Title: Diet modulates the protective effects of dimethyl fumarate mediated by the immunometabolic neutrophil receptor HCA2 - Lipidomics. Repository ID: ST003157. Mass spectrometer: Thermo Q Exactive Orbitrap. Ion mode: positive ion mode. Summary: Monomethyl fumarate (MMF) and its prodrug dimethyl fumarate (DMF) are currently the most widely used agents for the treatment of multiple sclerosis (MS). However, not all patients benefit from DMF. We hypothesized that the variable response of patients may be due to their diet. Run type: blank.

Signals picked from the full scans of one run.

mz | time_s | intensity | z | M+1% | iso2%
1589.464 | 1142 | 1.8e4 | 1 | 117 | -
855.710 | 1144 | 1.9e4 | - | - | -
700.661 | 1144 | 1.7e4 | - | - | -
868.727 | 1146 | 2.2e4 | - | - | -
433.366 | 1146 | 2.1e4 | - | - | -
873.683 | 1146 | 1.8e4 | - | - | -
560.849 | 1146 | 1.4e4 | - | - | -
938.791 | 1146 | 1.3e4 | - | - | -
513.922 | 1146 | 1.2e4 | - | - | -
689.606 | 1147 | 3.1e4 | - | - | -
533.529 | 1147 | 2.6e4 | - | - | -
870.802 | 1147 | 1.6e4 | - | - | -
811.622 | 1147 | 1.6e4 | - | - | -
903.823 | 1147 | 1.3e4 | - | - | -
933.800 | 1147 | 1.2e4 | - | - | -
2034.554 | 1148 | 4.1e4 | 1 | 198 | -
1026.297 | 1148 | 2.7e4 | 2 | 200 | -
1029.795 | 1148 | 2.1e4 | - | - | -
899.770 | 1148 | 1.8e4 | - | - | -
973.779 | 1148 | 1.4e4 | - | - | -
625.871 | 1148 | 1.4e4 | - | - | -
968.772 | 1148 | 1.3e4 | - | - | -
548.830 | 1148 | 1.3e4 | - | - | -
946.771 | 1148 | 1.3e4 | - | - | -
625.122 | 1148 | 1.3e4 | - | - | -
643.639 | 1148 | 1.3e4 | - | - | -
568.484 | 1148 | 1.2e4 | - | - | -
1128.797 | 1150 | 1.8e4 | - | - | -
383.332 | 1150 | 1.8e4 | - | - | -
812.901 | 1150 | 1.3e4 | - | - | -
1427.397 | 1150 | 1.3e4 | - | - | -
489.147 | 1150 | 1.3e4 | - | - | -
614.486 | 1151 | 1.5e4 | - | - | -
1098.811 | 1151 | 1.4e4 | - | - | -
917.806 | 1151 | 1.3e4 | - | - | -
565.130 | 1151 | 1.3e4 | - | - | -
1063.784 | 1151 | 1.2e4 | - | - | -
363.311 | 1151 | 1.0e4 | - | - | -
731.619 | 1153 | 4.1e4 | - | - | -
869.725 | 1153 | 3.5e4 | - | - | -
